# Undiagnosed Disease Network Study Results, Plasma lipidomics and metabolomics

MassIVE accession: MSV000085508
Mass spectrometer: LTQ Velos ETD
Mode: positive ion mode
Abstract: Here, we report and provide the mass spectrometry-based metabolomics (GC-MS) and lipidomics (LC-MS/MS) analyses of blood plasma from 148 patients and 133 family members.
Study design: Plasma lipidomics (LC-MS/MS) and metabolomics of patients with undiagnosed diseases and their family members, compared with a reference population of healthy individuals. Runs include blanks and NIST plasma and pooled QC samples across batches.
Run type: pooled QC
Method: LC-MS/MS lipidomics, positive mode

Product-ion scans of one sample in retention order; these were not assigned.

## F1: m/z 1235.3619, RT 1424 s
834.368 <100>
801.824 <50>
926.091 <50>
821.775 <43>
835.324 <30>
927.237 <28>
821.081 <25>
802.837 <21>
925.178 <20>
1185.689 <13>
803.744 <11>
1226.262 <10>
828.255 <9>
822.499 <8>
1200.474 <8>
1227.089 <6>
805.263 <6>
1186.385 <6>
835.944 <6>
963.738 <6>
912.461 <5>
281.017 <5>
1205.626 <4>
813.922 <4>
646.811 <4>
957.703 <4>
1051.007 <4>
1012.909 <3>

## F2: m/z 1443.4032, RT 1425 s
1409.421 <100>
1408.661 <81>
355.085 <47>
503.161 <39>
429.137 <38>
430.202 <21>
1407.286 <16>
504.248 <14>
431.092 <12>
357.122 <11>
356.093 <9>
371.174 <9>
505.267 <9>
447.167 <9>
1392.893 <7>
327.201 <6>
415.963 <6>
341.219 <6>
1171.351 <6>
1392.090 <5>
325.262 <5>
651.126 <5>
519.242 <4>
343.117 <4>
415.044 <4>
1405.781 <4>
520.349 <4>
579.059 <3>

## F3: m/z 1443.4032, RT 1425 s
1408.314 <100>
1407.602 <71>
429.056 <62>
430.135 <25>
1406.584 <24>
356.105 <22>
355.123 <22>
503.152 <19>
577.012 <9>
445.405 <9>
1405.499 <8>
325.074 <7>
342.220 <7>
340.980 <7>
725.287 <6>
504.138 <5>
577.995 <4>
1036.527 <4>
344.948 <4>
369.233 <4>
650.998 <4>
1392.536 <3>
946.691 <3>
1408.945 <3>
798.368 <3>
1390.869 <3>
373.081 <2>
370.155 <2>

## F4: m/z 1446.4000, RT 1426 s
1410.955 <100>
1411.570 <71>
431.158 <46>
1409.854 <42>
355.084 <27>
429.194 <22>
371.923 <19>
504.183 <19>
505.379 <16>
506.210 <16>
341.004 <15>
1383.649 <15>
430.194 <12>
503.147 <11>
1408.950 <11>
578.498 <10>
1395.317 <10>
355.968 <9>
325.241 <8>
327.050 <7>
433.142 <7>
342.900 <7>
357.051 <7>
1136.475 <7>
1393.484 <6>
1024.630 <6>
1394.247 <5>
373.181 <5>

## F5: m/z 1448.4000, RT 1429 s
582.024 <100>
714.789 <94>
1231.896 <87>
97.969 <86>
443.543 <81>
218.187 <79>
811.735 <78>
139.081 <76>
814.388 <73>
263.721 <66>

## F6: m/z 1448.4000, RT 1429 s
1413.587 <100>
1412.747 <47>
1411.412 <37>
823.831 <27>
432.159 <24>
431.126 <21>
357.038 <19>
429.155 <17>

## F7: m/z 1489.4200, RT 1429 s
1399.734 <100>
1338.981 <64>
1451.400 <61>
1403.184 <54>
1472.302 <50>
1306.291 <48>
764.711 <42>
703.648 <38>
961.027 <31>
1265.462 <27>
1299.791 <27>
1119.153 <22>
1473.219 <22>
722.171 <20>
923.219 <20>
343.103 <14>
1266.510 <11>
376.167 <11>
1064.831 <10>
1429.322 <9>

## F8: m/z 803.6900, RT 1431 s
184.073 <100>
185.044 <17>
784.814 <14>
785.765 <9>
803.695 <4>
186.062 <3>

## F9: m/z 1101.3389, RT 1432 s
237.080 <100>
238.080 <23>
239.076 <13>
223.064 <7>
311.099 <6>
163.061 <5>
207.069 <4>
225.044 <3>
149.045 <2>

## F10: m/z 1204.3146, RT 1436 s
355.037 <100>
445.038 <95>
371.057 <76>
429.055 <74>
341.003 <45>
519.167 <27>
325.076 <19>
281.014 <19>
503.050 <16>
266.975 <16>
359.034 <9>
284.936 <8>
1186.093 <7>
593.138 <7>
326.897 <6>
269.079 <6>
1186.974 <5>
355.666 <4>
901.918 <4>
298.900 <4>
1143.810 <4>
415.149 <4>
251.013 <3>
373.181 <3>
955.809 <3>
446.233 <3>
576.929 <3>
1145.877 <2>

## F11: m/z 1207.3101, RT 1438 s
355.062 <100>
370.986 <95>
447.146 <94>
446.087 <86>
431.204 <85>
445.192 <80>
356.040 <75>
429.000 <72>
430.036 <64>
372.024 <62>
357.113 <62>
373.053 <56>
341.051 <48>
342.140 <42>
358.097 <30>
343.060 <29>
448.184 <29>
281.095 <29>
325.059 <28>
503.158 <27>
326.947 <24>
282.163 <23>
374.087 <21>
283.138 <18>
432.049 <18>
1189.755 <16>
285.118 <15>
343.927 <15>

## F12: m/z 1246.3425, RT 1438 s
1187.297 <100>
1230.514 <97>
825.826 <90>
1189.622 <83>
1114.557 <70>
601.458 <59>
488.432 <59>
1095.977 <58>
1229.099 <57>
900.810 <56>
1117.920 <55>
1185.132 <52>
885.661 <52>
1211.040 <50>
503.167 <48>
1166.775 <48>
1133.152 <46>
901.610 <43>
663.464 <43>
840.712 <42>
1188.713 <41>
1063.669 <41>
1084.835 <38>
804.019 <37>
926.766 <36>
774.769 <36>
633.701 <32>
816.929 <31>

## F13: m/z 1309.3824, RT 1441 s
1261.335 <100>
1260.641 <40>
429.213 <35>
355.172 <34>
503.213 <17>
1259.712 <16>
505.240 <13>
1275.470 <12>
430.292 <12>
431.016 <11>
504.168 <10>
356.139 <9>
357.200 <8>
341.057 <7>
1245.067 <7>
577.486 <6>
343.050 <5>
1274.769 <5>
342.067 <5>
281.149 <5>
1022.992 <4>
1243.773 <4>
726.988 <4>
578.369 <4>
1258.020 <4>
1293.052 <4>
1291.932 <3>
1236.315 <3>

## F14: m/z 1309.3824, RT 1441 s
1260.418 <100>
1259.742 <89>
355.046 <53>
429.131 <46>
430.097 <39>
1274.369 <35>
503.182 <27>
356.087 <25>
1258.559 <22>
504.162 <17>
280.999 <15>
340.980 <14>
1243.634 <10>
1273.364 <9>
1257.733 <9>
371.286 <8>
1022.100 <8>
578.126 <7>
577.085 <7>
445.145 <6>
651.172 <6>
1256.915 <5>
800.314 <5>
519.222 <5>
446.211 <5>
294.927 <5>
1244.411 <4>
342.109 <4>

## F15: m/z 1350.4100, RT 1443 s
1305.802 <100>
929.688 <90>
877.953 <75>
1032.924 <68>
995.874 <64>
1249.899 <60>
1191.974 <60>
1297.137 <51>
1171.751 <44>
1130.050 <42>
1195.734 <33>
717.964 <31>
1323.083 <30>
1137.966 <24>
1283.721 <23>
1120.402 <22>
837.689 <20>
1001.648 <16>
327.029 <14>
913.631 <12>
1302.175 <12>
609.392 <10>

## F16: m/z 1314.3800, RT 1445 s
1264.957 <100>

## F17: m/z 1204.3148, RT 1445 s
355.098 <100>
429.114 <72>
445.067 <71>
371.131 <70>
340.989 <66>
372.101 <55>
356.136 <42>
446.160 <40>
430.083 <38>
281.144 <33>
519.218 <24>
325.025 <20>
1186.950 <20>
327.073 <19>
267.057 <16>
299.060 <16>
1148.903 <15>
342.011 <13>
503.256 <13>
268.078 <12>
504.111 <12>
358.845 <11>
1188.076 <10>
839.862 <8>
501.363 <8>
285.217 <7>
250.942 <7>
282.152 <6>

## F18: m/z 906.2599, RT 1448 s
355.071 <100>
341.019 <70>
359.030 <67>
221.085 <67>
281.052 <45>
149.045 <44>
225.044 <39>
299.063 <38>
429.090 <34>
285.010 <28>
239.096 <23>
415.038 <20>
400.986 <19>
267.000 <11>
147.066 <10>
207.033 <9>
344.978 <7>
167.056 <6>
418.996 <6>
475.005 <5>
295.104 <4>
326.967 <4>
184.074 <4>
324.988 <3>
209.012 <3>
489.055 <2>

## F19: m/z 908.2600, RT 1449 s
355.071 <100>
221.085 <91>
341.019 <77>
359.029 <70>
149.045 <70>
357.069 <57>
225.044 <54>
281.052 <54>
299.062 <49>
356.072 <47>
343.017 <44>
342.019 <38>
285.010 <37>
360.029 <34>
361.028 <33>
239.095 <30>
429.089 <22>
222.085 <20>
431.088 <19>
300.064 <17>
400.986 <17>
223.081 <16>
415.036 <16>
430.091 <16>
147.066 <16>
283.048 <15>
207.033 <15>
282.052 <15>

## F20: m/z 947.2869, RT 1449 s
887.790 <100>
929.184 <98>
576.406 <89>
911.891 <74>
708.326 <71>
864.892 <69>
897.675 <67>
709.469 <63>
837.961 <61>
839.015 <61>
930.093 <55>
857.740 <51>
647.628 <50>
886.736 <49>
563.410 <43>
884.782 <42>
599.512 <41>
900.846 <39>
686.262 <39>
547.504 <38>
687.337 <36>
428.430 <33>
758.599 <32>
473.327 <31>
892.056 <31>
916.387 <29>
670.813 <28>
675.601 <28>

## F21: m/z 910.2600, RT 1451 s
357.069 <100>
221.085 <80>
355.071 <75>
343.017 <70>
149.045 <69>
356.072 <61>
361.027 <60>
225.043 <52>
341.018 <52>
359.030 <46>
342.018 <43>
360.030 <38>
281.052 <36>
283.048 <36>
222.084 <36>
299.062 <35>
358.069 <34>
223.081 <33>
239.095 <32>
301.059 <30>
227.040 <27>
300.062 <24>
282.051 <23>
285.009 <22>
431.087 <22>
362.027 <22>
151.042 <21>
417.037 <21>

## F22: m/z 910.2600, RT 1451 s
431.113 <100>
430.115 <48>
357.082 <46>
432.099 <38>
433.112 <36>
429.127 <36>
356.083 <32>
355.112 <32>
893.235 <18>
343.091 <16>
359.080 <15>
358.078 <13>
341.015 <10>
283.156 <8>
342.066 <7>
282.090 <6>
281.053 <6>
505.245 <5>
891.725 <5>
344.053 <5>
269.055 <5>
344.990 <4>
267.080 <4>
506.160 <4>
285.151 <4>
892.566 <4>
361.050 <3>
284.018 <3>

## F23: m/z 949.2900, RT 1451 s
932.374 <100>
817.927 <82>
906.120 <41>
838.972 <39>
931.235 <30>
834.887 <30>
919.464 <25>
889.992 <24>
817.246 <24>
912.805 <20>
835.618 <19>
657.347 <17>
907.797 <16>
393.158 <16>
802.918 <15>
603.638 <15>
221.211 <15>
861.300 <15>
837.712 <15>
662.555 <14>
888.737 <14>
572.657 <13>
863.961 <12>
812.750 <12>
859.885 <12>
816.331 <11>
897.813 <11>
873.644 <11>

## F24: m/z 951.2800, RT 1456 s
933.871 <100>
932.865 <46>
891.714 <41>
892.680 <33>
837.894 <32>
921.213 <25>
890.742 <23>
915.828 <19>
893.911 <18>
677.661 <15>
934.887 <14>
857.671 <11>
853.866 <11>
904.722 <11>
862.886 <11>
820.027 <10>
838.819 <10>
914.821 <10>
818.690 <9>
922.782 <9>
549.469 <9>
866.901 <9>
651.616 <8>
713.510 <8>
635.667 <8>
941.870 <8>
848.604 <7>
311.338 <7>

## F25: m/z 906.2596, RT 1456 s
355.071 <100>
184.074 <85>
341.019 <73>
221.085 <64>
359.029 <61>
281.052 <46>
149.045 <43>
225.043 <37>
299.062 <35>
429.089 <31>
285.010 <28>
239.095 <24>
415.037 <21>
400.986 <18>
267.000 <11>
147.066 <11>
207.033 <9>
185.077 <8>
167.055 <7>
344.977 <7>
326.966 <6>
418.996 <6>
475.004 <5>
295.102 <4>
489.061 <3>
324.990 <3>
125.000 <2>
209.012 <2>

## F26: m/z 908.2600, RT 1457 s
355.071 <100>
221.085 <82>
341.018 <75>
359.029 <75>
149.045 <73>
357.067 <55>
281.051 <53>
225.044 <45>
356.072 <43>
184.074 <42>
299.062 <42>
343.017 <40>
361.027 <34>
285.010 <29>
342.018 <28>
239.095 <27>
429.089 <24>
283.049 <23>
360.029 <23>
431.087 <19>
633.394 <17>
147.066 <16>
282.051 <16>
400.987 <16>
222.085 <16>
223.082 <15>
300.063 <15>
415.039 <14>

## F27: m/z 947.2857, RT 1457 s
816.863 <100>
837.895 <58>
931.017 <34>
888.777 <31>
709.596 <26>
887.921 <25>
889.789 <20>
815.904 <18>
838.779 <15>
931.804 <15>
873.599 <15>
657.135 <14>
817.900 <13>
311.345 <12>
708.750 <10>
918.646 <9>
912.721 <8>
710.600 <8>
863.840 <8>
930.140 <7>
911.789 <7>
917.479 <6>
761.309 <6>
920.781 <6>
647.496 <6>
691.776 <6>
615.788 <6>
835.625 <6>

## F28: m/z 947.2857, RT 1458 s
184.074 <100>
649.319 <50>
708.391 <43>
709.401 <20>
650.322 <11>
654.604 <7>
889.632 <7>
489.303 <7>
590.608 <6>
101.959 <5>
371.023 <5>
607.680 <5>
499.230 <5>
542.409 <5>
99.879 <4>
585.628 <4>
211.099 <4>
258.118 <4>
391.001 <4>

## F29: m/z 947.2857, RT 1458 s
815.764 <100>
708.514 <36>
709.573 <23>
929.824 <19>
837.786 <19>
928.844 <17>
887.846 <15>
886.728 <14>
838.858 <11>
911.862 <9>
917.382 <9>
888.713 <9>
889.852 <7>
911.161 <7>
930.818 <6>
675.752 <6>
645.115 <5>
649.689 <4>
915.703 <4>
592.258 <3>
919.965 <3>
853.632 <3>
897.696 <3>
661.512 <3>
902.591 <3>
406.906 <3>
890.778 <3>
634.483 <3>

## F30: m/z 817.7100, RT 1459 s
184.081 <100>
799.750 <29>
185.068 <29>
186.047 <10>

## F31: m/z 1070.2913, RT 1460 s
237.103 <100>
238.071 <21>
311.060 <21>
355.093 <13>
371.234 <11>
608.262 <10>
459.152 <9>
682.244 <9>
356.156 <8>
445.072 <7>
429.234 <7>
430.096 <7>
446.103 <7>
503.075 <6>
312.084 <5>
341.042 <5>
504.291 <5>
281.068 <5>
372.202 <5>
756.408 <5>
607.323 <4>
681.380 <4>
1052.939 <4>
267.006 <4>
1039.442 <4>
533.168 <4>
1054.025 <4>
385.151 <4>

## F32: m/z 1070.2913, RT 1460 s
237.078 <100>
355.051 <21>
311.067 <19>
429.128 <14>
371.074 <12>
607.146 <11>
681.229 <11>
445.109 <10>
385.154 <10>
459.143 <8>
533.195 <7>
503.204 <6>
281.067 <6>
341.036 <6>
266.974 <5>
519.187 <5>
1051.867 <4>
755.264 <4>
1011.920 <4>
1010.820 <3>
1037.332 <3>
1052.815 <3>
325.077 <3>
284.985 <2>
299.107 <2>
1010.040 <2>

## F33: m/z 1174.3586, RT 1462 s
237.080 <100>
238.080 <21>
223.064 <11>
311.100 <6>
225.042 <4>
163.061 <3>
207.070 <3>
655.941 <3>
127.864 <3>
203.071 <2>
790.746 <2>
583.317 <2>
203.126 <2>
263.922 <2>
299.062 <2>
94.046 <2>
239.101 <2>
279.829 <2>
102.986 <2>
275.199 <2>

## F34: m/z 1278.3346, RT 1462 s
355.111 <100>
371.181 <89>
445.130 <85>
429.201 <77>
341.089 <49>
446.172 <48>
372.154 <48>
356.129 <34>
503.226 <31>
281.167 <28>
430.194 <25>
342.074 <20>
519.191 <17>
325.007 <16>
520.195 <14>
266.977 <13>
1261.259 <12>
358.891 <11>
837.929 <8>
1278.340 <8>
282.180 <7>
415.108 <7>
1219.716 <7>
593.250 <6>
504.201 <6>
1252.168 <6>
265.165 <5>
1198.216 <5>

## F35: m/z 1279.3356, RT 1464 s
371.139 <100>
445.077 <87>
355.094 <85>
446.117 <75>
447.206 <73>
341.040 <73>
357.218 <70>
429.158 <63>
356.218 <48>
373.159 <45>
372.096 <43>
342.134 <37>
430.186 <34>
325.009 <34>
343.074 <32>
504.252 <30>
520.255 <30>
521.309 <30>
519.294 <29>
281.125 <28>
448.098 <25>
431.162 <23>
327.048 <22>
374.219 <21>
283.189 <20>
505.203 <19>
837.820 <17>
1221.518 <14>

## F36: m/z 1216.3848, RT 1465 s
1199.048 <100>
1200.099 <76>
838.817 <52>
1157.769 <47>
837.889 <39>
915.568 <33>
1132.809 <31>
1063.964 <27>
1143.039 <27>
1145.882 <27>
1138.128 <19>
1129.661 <18>
453.361 <17>
884.506 <17>
1181.113 <17>
1038.003 <16>
1178.773 <16>
401.271 <16>
1054.929 <16>
836.674 <15>
936.685 <15>
976.040 <14>
1115.095 <14>
1065.022 <14>
798.846 <13>
1179.824 <13>
899.842 <13>
585.649 <13>

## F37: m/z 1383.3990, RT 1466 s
1335.263 <100>
1334.308 <47>
429.197 <43>
355.098 <38>
1349.504 <26>
503.156 <19>
505.089 <12>
341.040 <12>
430.201 <11>
504.087 <11>
341.937 <10>
431.172 <10>
357.147 <8>
1348.621 <8>
1318.392 <7>
445.243 <7>
356.115 <7>
1323.705 <7>
1332.959 <6>
371.076 <5>
325.083 <5>
1112.183 <4>
577.330 <4>
1319.329 <3>
369.298 <3>
281.083 <3>
651.226 <3>
343.114 <2>

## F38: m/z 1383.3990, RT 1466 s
1334.211 <100>
355.093 <55>
429.110 <32>
1332.929 <24>
503.172 <20>
1348.348 <19>
430.126 <16>
504.123 <10>
356.151 <10>
1318.226 <9>
341.069 <9>
445.185 <7>
371.204 <6>
1347.055 <5>
359.691 <5>
578.066 <4>
281.022 <4>
1112.441 <4>
519.089 <4>
1096.541 <4>
1298.701 <4>
927.165 <3>
358.891 <3>
1246.784 <3>
342.012 <3>
889.840 <3>
325.922 <2>
323.039 <2>

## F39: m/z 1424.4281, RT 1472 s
1406.714 <100>
1385.022 <61>
1375.223 <59>
877.463 <56>
1388.332 <51>
556.066 <43>
1408.299 <42>
1058.271 <42>
716.337 <35>
1378.353 <33>
835.454 <31>
1216.775 <31>
1395.079 <30>
1062.811 <29>
1308.246 <29>
1353.372 <28>
926.765 <28>
1294.414 <27>
1380.781 <27>
1087.460 <26>
895.850 <24>
1023.273 <24>
893.056 <24>
1364.910 <23>
1371.294 <22>
1144.760 <22>
1340.272 <21>
842.381 <20>

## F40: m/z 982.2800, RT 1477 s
149.045 <100>
221.085 <100>
281.052 <96>
299.062 <81>
355.071 <77>
341.019 <70>
225.044 <69>
359.029 <68>
343.017 <37>
357.068 <35>
239.095 <35>
342.019 <34>
285.010 <33>
356.072 <33>
361.027 <31>
282.052 <30>
415.037 <29>
300.063 <29>
360.030 <28>
147.066 <25>
417.036 <25>
283.049 <23>
222.085 <23>
301.059 <21>
223.081 <19>
416.038 <17>
429.089 <17>
207.033 <15>

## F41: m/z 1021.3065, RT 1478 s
663.762 <100>
1003.834 <78>
1002.856 <44>
961.745 <41>
960.768 <40>
962.902 <28>
852.826 <27>
936.793 <24>
977.582 <20>
719.820 <19>
963.855 <16>
985.155 <15>
348.847 <15>
985.901 <14>
576.635 <13>
637.346 <13>
983.379 <12>
947.790 <12>
673.205 <12>
325.262 <12>
647.397 <11>
906.863 <10>
955.905 <10>
883.713 <10>
931.850 <10>
975.638 <9>
945.741 <9>
781.008 <9>

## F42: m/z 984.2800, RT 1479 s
149.045 <100>
221.085 <78>
281.052 <63>
299.062 <58>
225.044 <58>
343.016 <52>
341.017 <52>
282.052 <46>
283.048 <45>
357.069 <44>
361.027 <44>
355.071 <43>
342.018 <41>
359.031 <37>
300.062 <36>
356.071 <34>
301.059 <33>
360.031 <33>
239.096 <31>
223.081 <28>
285.009 <23>
417.036 <23>
222.084 <23>
358.068 <20>
147.066 <20>
227.041 <18>
226.043 <18>
344.018 <17>

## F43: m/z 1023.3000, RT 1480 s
965.156 <100>
1005.873 <93>
852.896 <56>
983.146 <56>
855.354 <52>
681.569 <51>
663.460 <45>
906.109 <36>
1005.155 <31>
703.798 <30>
724.304 <28>
766.617 <27>
611.571 <27>
840.151 <26>
619.535 <24>
664.784 <23>
907.895 <23>
988.315 <22>
1006.900 <20>
576.504 <20>
784.913 <19>
991.002 <19>
938.562 <16>
655.402 <16>
457.393 <15>
909.874 <15>
929.392 <15>
877.955 <14>

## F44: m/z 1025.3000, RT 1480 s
965.559 <100>
1008.148 <98>
729.542 <43>
903.345 <43>
699.671 <37>
966.190 <36>
851.767 <34>
781.851 <32>
639.632 <32>
769.359 <28>
892.452 <28>
817.014 <27>
1007.101 <27>
815.828 <26>
663.601 <25>
565.648 <25>
803.039 <25>
990.220 <22>
607.426 <22>
982.691 <21>
967.711 <19>
580.835 <19>
735.849 <19>
963.190 <18>
949.891 <18>
551.448 <17>
954.137 <16>
664.828 <16>

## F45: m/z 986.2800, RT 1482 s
431.119 <100>
507.123 <90>
433.073 <83>
432.094 <75>
505.141 <68>
283.023 <67>
506.130 <66>
357.064 <54>
969.168 <44>
430.087 <43>
281.048 <43>
508.134 <37>
282.052 <32>
434.106 <32>
284.014 <30>
358.042 <29>
343.026 <29>
429.087 <28>
359.019 <28>
504.150 <26>
356.075 <26>
285.023 <23>
355.074 <22>
509.099 <19>
344.003 <19>
301.073 <19>
967.844 <15>
503.200 <14>

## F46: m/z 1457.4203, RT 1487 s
1409.301 <100>
1408.634 <53>
429.143 <41>
355.158 <32>
1423.124 <29>
503.111 <28>
1407.705 <17>
430.231 <15>
340.999 <14>
505.139 <12>
356.142 <11>
504.148 <11>
431.008 <9>
357.167 <9>
1406.894 <8>
325.105 <8>
1391.480 <7>
415.008 <6>
1335.192 <6>
358.928 <5>
579.314 <5>
652.214 <5>
1169.217 <4>
1201.402 <4>
1392.621 <4>
519.154 <4>
447.135 <3>
578.271 <3>

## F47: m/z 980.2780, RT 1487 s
281.051 <100>
221.085 <96>
341.019 <96>
355.071 <92>
299.062 <88>
359.029 <82>
149.045 <79>
225.043 <57>
415.038 <50>
285.011 <31>
239.095 <30>
429.088 <28>
400.986 <20>
344.978 <16>
147.066 <15>
207.033 <14>
167.056 <10>
266.999 <10>
326.967 <8>
475.007 <8>
209.010 <6>
418.996 <5>
295.103 <5>
592.685 <4>
137.935 <4>
265.017 <3>
521.600 <3>
451.149 <3>

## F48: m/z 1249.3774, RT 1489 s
237.080 <100>
238.080 <21>
223.063 <10>
865.023 <6>
1121.535 <6>
471.896 <5>
299.706 <5>
544.111 <5>
581.089 <5>
1224.871 <5>
440.340 <5>
706.816 <4>
126.906 <4>
553.749 <4>
210.135 <4>
210.769 <4>
385.093 <4>
199.906 <4>
93.906 <4>

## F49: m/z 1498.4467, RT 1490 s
1450.329 <100>
604.264 <36>
1440.749 <30>
897.500 <22>
1449.198 <20>
1425.913 <18>
1062.503 <16>

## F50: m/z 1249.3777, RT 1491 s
237.080 <100>
238.079 <17>
223.064 <15>
1042.651 <7>
311.104 <6>
229.003 <5>
614.117 <5>
149.045 <5>
910.153 <4>
550.599 <4>
431.973 <4>
471.806 <4>
137.042 <4>
442.934 <4>
1043.838 <4>
1175.868 <4>
304.769 <4>
178.199 <4>
259.238 <4>

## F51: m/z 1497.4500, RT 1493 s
1451.425 <100>
1393.930 <70>
1438.034 <61>
1393.245 <48>
1138.075 <32>
1478.831 <32>
1171.909 <31>
1322.680 <30>
1323.488 <29>
1038.548 <28>
1479.991 <27>
880.617 <24>
847.815 <23>
1454.209 <22>
1412.374 <22>
1097.296 <21>
1309.909 <20>
897.668 <20>
877.464 <19>
1461.317 <18>
613.190 <18>
554.672 <17>
1436.963 <17>
1432.286 <16>
404.176 <16>
1426.148 <16>
1275.683 <15>
1439.050 <15>
